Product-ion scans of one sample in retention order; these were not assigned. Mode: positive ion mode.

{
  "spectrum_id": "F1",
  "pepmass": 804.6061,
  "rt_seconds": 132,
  "masses": [133.087,177.112,459.281,547.336,618.386,672.528,760.580,804.600],
  "heights": [3,3,12,13,5,80,100,20]
}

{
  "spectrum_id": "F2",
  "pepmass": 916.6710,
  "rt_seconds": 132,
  "masses": [386.400,459.280,547.334,591.353,618.385,672.524,760.578,804.518,804.606,916.658],
  "heights": [82,8,12,4,5,75,100,3,41,8]
}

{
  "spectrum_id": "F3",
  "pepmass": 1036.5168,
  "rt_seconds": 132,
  "masses": [386.401,459.275,531.277,547.336,672.523,760.568,804.609,916.660],
  "heights": [100,4,8,5,44,66,22,6]
}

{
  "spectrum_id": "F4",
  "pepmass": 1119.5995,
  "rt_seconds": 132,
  "masses": [59.062,386.400,459.285,531.270,547.337,589.326,672.528,760.580,804.610,916.560,916.681,1036.533],
  "heights": [4,87,3,12,7,100,42,67,24,4,6,5]
}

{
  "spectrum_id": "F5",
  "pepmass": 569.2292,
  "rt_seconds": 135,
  "masses": [119.085,133.065,195.120,263.134,279.123,307.116,377.327,386.397,397.201,401.268,411.184,425.267,435.309,435.379,531.158,531.274,531.370,531.400,569.231],
  "heights": [8,8,4,3,3,4,8,22,9,20,7,8,4,5,3,100,5,4,31]
}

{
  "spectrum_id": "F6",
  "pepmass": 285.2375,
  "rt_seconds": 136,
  "masses": [119.088,141.092,142.092,147.113,150.024,157.088,173.039,173.130,181.093,184.094,185.135,201.123,225.070,231.147,239.133,239.172,247.106,266.165,266.182,266.233,274.172,274.275,285.241],
  "heights": [4,5,4,5,5,6,4,5,4,6,6,6,6,14,3,3,3,39,33,3,15,100,23]
}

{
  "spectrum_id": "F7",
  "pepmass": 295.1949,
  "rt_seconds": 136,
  "masses": [56.967,119.083,133.065,133.101,137.134,139.111,143.085,145.104,161.091,161.104,162.096,173.040,173.046,189.131,195.070,201.124,207.112,249.167,266.172,267.196,268.138,274.276,285.127,285.176,285.207,285.238,285.295,295.197],
  "heights": [14,6,20,7,4,3,4,5,6,3,5,4,4,7,5,3,7,4,43,4,7,85,19,10,8,42,6,100]
}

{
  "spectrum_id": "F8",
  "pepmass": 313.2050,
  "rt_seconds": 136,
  "masses": [56.967,91.055,137.134,149.023,149.128,189.124,205.086,222.118,229.111,233.104,245.229,257.227,266.172,274.170,274.273,285.128,285.159,285.178,285.236,285.296,285.335,295.124,295.149,295.200,295.280,313.205],
  "heights": [1,12,1,25,1,1,7,1,2,1,1,1,5,1,12,1,1,2,3,1,1,2,1,13,2,100]
}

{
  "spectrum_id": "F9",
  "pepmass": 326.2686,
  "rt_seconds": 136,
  "masses": [149.023,205.087,209.094,266.180,274.274,285.125,285.169,285.225,285.240,295.127,295.196,308.261,309.226,313.158,313.206,326.270],
  "heights": [28,7,3,5,15,3,8,6,8,4,10,9,9,10,100,9]
}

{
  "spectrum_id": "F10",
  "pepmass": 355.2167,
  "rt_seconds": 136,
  "masses": [149.025,274.272,285.233,295.193,308.259,309.230,313.147,313.204,326.271,331.217,355.215],
  "heights": [4,4,5,18,4,4,4,100,4,49,7]
}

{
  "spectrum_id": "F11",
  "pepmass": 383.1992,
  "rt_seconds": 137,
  "masses": [119.086,295.196,313.206,331.217,355.216,355.283,383.200],
  "heights": [6,4,35,18,3,100,69]
}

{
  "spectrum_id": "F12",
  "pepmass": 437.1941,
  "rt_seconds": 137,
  "masses": [295.196,301.213,313.206,331.219,336.221,355.217,355.281,369.302,373.230,377.198,383.199,383.332,395.210,428.374,437.194],
  "heights": [6,3,31,16,4,5,41,4,4,20,49,9,7,100,61]
}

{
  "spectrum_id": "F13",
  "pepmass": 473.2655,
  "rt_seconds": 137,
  "masses": [59.063,301.143,313.204,331.218,336.222,355.213,355.283,369.304,373.219,377.199,383.196,383.333,395.214,428.295,428.375,437.193,437.313,437.345,473.264],
  "heights": [32,3,57,34,4,4,36,7,3,29,43,7,12,4,80,100,8,4,53]
}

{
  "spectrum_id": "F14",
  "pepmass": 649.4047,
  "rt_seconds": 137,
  "masses": [133.085,177.112,371.227,487.282,546.353,567.448,584.475],
  "heights": [4,5,37,4,11,4,100]
}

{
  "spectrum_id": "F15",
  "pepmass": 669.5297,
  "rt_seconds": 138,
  "masses": [371.228,487.277,546.349,567.445,584.474,649.410,669.526],
  "heights": [32,5,11,3,100,60,13]
}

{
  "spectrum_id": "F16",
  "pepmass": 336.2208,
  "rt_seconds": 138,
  "masses": [151.095,234.106,295.198,313.203,319.281,322.229,322.274,331.215,336.223],
  "heights": [7,3,6,75,10,12,100,33,16]
}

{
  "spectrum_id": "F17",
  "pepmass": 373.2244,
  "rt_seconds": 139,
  "masses": [59.064,177.120,309.280,313.208,314.222,322.246,322.272,322.297,331.216,332.211,336.131,336.226,336.251,336.283,336.292,337.214,337.231,337.266,351.239,351.275,355.246,356.285,368.234,368.249,368.284,368.348,368.378,373.221],
  "heights": [26,14,100,84,22,19,64,32,61,17,20,27,27,14,12,47,47,17,59,15,17,15,16,41,23,84,17,21]
}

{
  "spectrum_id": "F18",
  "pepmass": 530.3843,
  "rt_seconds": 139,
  "masses": [119.086,133.067,135.082,295.197,309.273,313.207,314.210,319.173,322.268,331.216,332.219,336.145,337.226,337.262,351.244,355.215,357.358,368.357,373.226,373.245,373.291,379.194,415.207,415.226,415.275,415.305,415.393,530.379],
  "heights": [21,7,6,11,8,100,11,9,19,71,8,9,8,7,8,15,7,19,14,7,7,23,13,18,15,11,6,32]
}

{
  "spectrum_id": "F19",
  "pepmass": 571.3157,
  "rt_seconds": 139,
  "masses": [59.062,201.089,295.200,301.145,309.279,313.206,319.178,322.268,331.216,337.230,351.238,355.228,357.357,363.207,368.355,373.202,373.220,379.194,415.203,415.225,415.269,415.288,471.316,513.274,530.228,530.288,530.383,571.318],
  "heights": [20,6,10,7,16,100,14,17,62,11,6,21,7,6,18,6,13,31,19,11,12,6,21,18,15,23,70,70]
}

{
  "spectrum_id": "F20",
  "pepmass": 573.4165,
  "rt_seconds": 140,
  "masses": [293.212,309.286,313.206,319.174,331.216,355.242,368.361,373.219,373.278,379.196,415.208,415.230,415.270,471.191,471.304,513.266,530.242,530.273,530.299,530.381,554.361,571.229,571.257,571.315,571.370,571.402,571.467,573.417],
  "heights": [9,7,47,8,29,7,7,7,8,16,8,11,8,21,8,29,12,8,14,30,8,18,11,88,13,17,45,100]
}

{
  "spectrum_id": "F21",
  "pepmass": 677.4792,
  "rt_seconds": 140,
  "masses": [573.347,573.418,633.458,677.482],
  "heights": [7,17,100,12]
}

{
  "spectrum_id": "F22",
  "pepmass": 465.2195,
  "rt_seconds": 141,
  "masses": [59.065,119.085,131.086,145.101,147.084,149.023,165.059,189.124,189.138,197.077,219.173,220.120,220.132,221.121,223.146,225.071,234.137,235.148,237.168,237.185,276.201,289.257,294.199,311.159,311.256,311.296,313.145,331.150],
  "heights": [7,7,5,3,4,27,4,4,6,4,6,3,13,4,12,6,7,52,9,3,6,36,3,7,100,16,6,46]
}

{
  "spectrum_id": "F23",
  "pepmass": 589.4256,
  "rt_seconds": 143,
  "masses": [59.063,311.258,327.203,524.370,531.282,540.449,545.404,559.172,559.285,559.404,589.429],
  "heights": [49,6,4,3,3,22,76,2,4,8,100]
}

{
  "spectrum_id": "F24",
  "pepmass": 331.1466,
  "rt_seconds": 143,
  "masses": [59.063,91.055,98.984,129.068,147.080,149.025,150.025,205.097,207.118,220.126,223.145,225.069,235.148,236.115,237.164,251.142,281.111,299.121,314.144,331.147],
  "heights": [3,6,4,3,6,16,11,10,5,100,4,4,84,3,6,7,3,6,8,73]
}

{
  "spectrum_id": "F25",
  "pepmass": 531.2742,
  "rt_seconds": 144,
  "masses": [119.086,133.065,235.148,243.104,263.130,279.123,301.142,307.119,342.374,366.266,397.203,411.183,531.274],
  "heights": [61,17,5,2,8,3,2,5,39,5,9,8,100]
}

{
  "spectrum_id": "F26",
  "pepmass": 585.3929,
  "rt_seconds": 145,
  "masses": [59.064,133.086,134.089,177.112,178.118,219.175,220.178,221.182,301.142,342.372,371.228,372.234,531.275,568.452,579.292,579.353,579.397,585.394],
  "heights": [3,16,3,9,4,22,27,12,100,3,32,32,45,15,25,8,3,55]
}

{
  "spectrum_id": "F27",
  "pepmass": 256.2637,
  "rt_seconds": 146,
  "masses": [55.058,59.053,74.063,84.079,85.041,116.109,119.083,127.087,130.127,143.089,143.117,143.153,149.973,163.075,172.987,197.089,214.159,239.140,239.173,256.263],
  "heights": [1,3,1,1,1,2,1,8,1,1,14,33,2,13,1,2,1,15,1,100]
}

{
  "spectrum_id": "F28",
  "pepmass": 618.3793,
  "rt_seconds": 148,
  "masses": [88.113,219.174,220.177,371.230,567.449,583.387,584.384,584.472,618.379],
  "heights": [8,72,57,6,8,16,100,41,29]
}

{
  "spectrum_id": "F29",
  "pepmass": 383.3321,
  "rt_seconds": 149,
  "masses": [149.025,205.084,292.983,299.263,301.140,313.144,313.278,330.166,330.317,330.337,341.092,358.366,358.385,383.329],
  "heights": [6,4,3,6,100,6,5,4,4,6,10,27,7,26]
}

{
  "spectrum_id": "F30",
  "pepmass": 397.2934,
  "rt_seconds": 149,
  "masses": [119.084,292.977,299.254,301.142,313.143,330.331,330.349,341.091,341.115,358.370,383.224,383.272,383.331,397.294],
  "heights": [7,6,4,100,8,5,4,4,4,31,3,6,51,38]
}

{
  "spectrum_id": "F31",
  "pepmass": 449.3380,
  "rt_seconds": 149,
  "masses": [59.062,263.133,299.259,300.171,301.142,313.147,313.274,330.332,341.097,358.187,358.368,365.296,382.109,383.230,383.334,397.187,397.206,397.292],
  "heights": [15,5,6,7,100,7,6,8,13,3,34,6,6,4,68,7,9,74]
}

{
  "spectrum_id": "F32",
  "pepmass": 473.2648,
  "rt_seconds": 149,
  "masses": [59.063,133.085,177.112,195.122,239.149,435.368,452.396,473.266],
  "heights": [9,8,6,4,100,52,93,13]
}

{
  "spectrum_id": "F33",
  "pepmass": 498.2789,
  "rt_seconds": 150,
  "masses": [133.085,177.112,239.149,283.179,284.179,285.179,435.370,452.394,473.264,473.330,481.413],
  "heights": [6,6,77,5,11,5,35,100,17,19,3]
}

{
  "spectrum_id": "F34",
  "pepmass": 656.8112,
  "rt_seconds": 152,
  "masses": [337.025,393.087,469.119,525.182,581.245,583.252,637.308,639.314,654.334],
  "heights": [18,16,11,44,100,8,86,25,7]
}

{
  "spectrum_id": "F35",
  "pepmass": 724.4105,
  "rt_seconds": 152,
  "masses": [88.113,659.290,675.264,724.411],
  "heights": [19,30,13,100]
}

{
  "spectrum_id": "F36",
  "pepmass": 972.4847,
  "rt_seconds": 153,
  "masses": [581.244,637.306,638.313,654.334,655.339,724.415,738.426,972.482],
  "heights": [14,100,21,45,8,8,7,22]
}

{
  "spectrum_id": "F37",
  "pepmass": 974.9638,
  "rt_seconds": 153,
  "masses": [581.245,637.307,638.310,654.334,655.334,659.288,660.292,972.481,972.981,974.958],
  "heights": [16,100,18,14,3,28,5,9,4,7]
}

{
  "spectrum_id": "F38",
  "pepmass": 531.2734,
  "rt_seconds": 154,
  "masses": [119.086,133.066,235.149,243.102,263.129,307.119,397.202,411.183,413.326,457.353,531.277],
  "heights": [45,10,3,2,8,5,9,7,10,41,100]
}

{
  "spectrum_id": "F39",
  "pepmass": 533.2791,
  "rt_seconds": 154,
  "masses": [119.086,120.089,133.065,263.130,307.120,397.202,411.184,457.353,531.277,533.281],
  "heights": [17,6,6,9,3,9,7,14,100,17]
}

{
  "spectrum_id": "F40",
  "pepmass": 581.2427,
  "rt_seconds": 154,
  "masses": [263.129,337.027,393.089,397.197,411.181,457.354,469.121,525.181,531.277,533.281,581.246],
  "heights": [4,7,5,3,4,7,3,19,66,21,100]
}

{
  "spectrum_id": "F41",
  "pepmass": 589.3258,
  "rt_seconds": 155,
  "masses": [59.063,337.025,393.086,457.352,469.124,525.181,531.276,533.281,581.246,589.331],
  "heights": [27,9,7,4,5,24,40,11,100,89]
}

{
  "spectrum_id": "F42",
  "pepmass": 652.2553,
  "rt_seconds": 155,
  "masses": [337.025,393.086,457.353,525.179,525.199,531.276,533.281,581.242,589.330,635.286],
  "heights": [5,3,5,9,6,26,8,71,100,8]
}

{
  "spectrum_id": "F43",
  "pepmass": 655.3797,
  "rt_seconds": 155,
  "masses": [337.026,393.088,394.092,470.124,525.182,526.186,581.245,582.248,636.283,637.309,638.311,639.352,639.769,639.968,640.348],
  "heights": [5,5,4,4,10,18,25,63,4,15,100,7,4,7,4]
}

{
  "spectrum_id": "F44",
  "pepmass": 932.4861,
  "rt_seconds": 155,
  "masses": [525.182,526.182,581.248,582.247,637.307,638.311,654.333,682.361,710.396,932.478],
  "heights": [5,12,16,40,100,22,61,20,27,14]
}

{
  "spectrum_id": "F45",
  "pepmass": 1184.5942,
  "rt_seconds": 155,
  "masses": [397.202,531.276,548.304,581.246,582.247,637.310,638.309,654.335,682.366,710.393,932.495,1184.607],
  "heights": [5,100,18,7,6,48,5,19,3,6,4,50]
}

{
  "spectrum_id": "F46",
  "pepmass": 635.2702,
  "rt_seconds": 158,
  "masses": [151.029,247.243,265.256,282.281,553.258],
  "heights": [3,11,11,100,5]
}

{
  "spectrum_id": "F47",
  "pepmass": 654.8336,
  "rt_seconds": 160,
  "masses": [337.025,393.088,469.119,525.182,526.185,581.244,582.248,637.307,638.311],
  "heights": [5,6,4,18,3,57,16,100,55]
}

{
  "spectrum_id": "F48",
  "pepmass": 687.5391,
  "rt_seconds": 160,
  "masses": [337.023,393.088,469.122,525.182,526.184,581.246,582.249,637.310,638.311,654.338,655.336,670.333],
  "heights": [14,12,8,39,12,100,51,98,67,5,4,10]
}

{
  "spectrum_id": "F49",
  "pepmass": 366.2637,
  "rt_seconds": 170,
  "masses": [88.113,212.237,298.275,301.142,341.095,358.297,358.371],
  "heights": [100,3,15,17,5,86,12]
}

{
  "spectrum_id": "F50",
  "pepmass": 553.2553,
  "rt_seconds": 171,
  "masses": [149.024,184.074,283.265,294.317,301.141,312.329,358.296,366.264,391.281,391.307,419.183,448.319,466.281,466.331,520.366,521.410,538.389,553.258],
  "heights": [1,4,3,6,1,3,6,1,2,1,4,3,1,23,1,1,24,100]
}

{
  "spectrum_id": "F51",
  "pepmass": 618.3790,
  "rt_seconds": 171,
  "masses": [88.112,358.296,419.185,466.329,538.388,553.259,589.329,618.374],
  "heights": [14,3,3,11,12,92,100,19]
}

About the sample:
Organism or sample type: Mus musculus
Sample: material: retinal tissue; genotype: Abca1/Abcg1 double knockout, rod specific; time: 1 year old
Study: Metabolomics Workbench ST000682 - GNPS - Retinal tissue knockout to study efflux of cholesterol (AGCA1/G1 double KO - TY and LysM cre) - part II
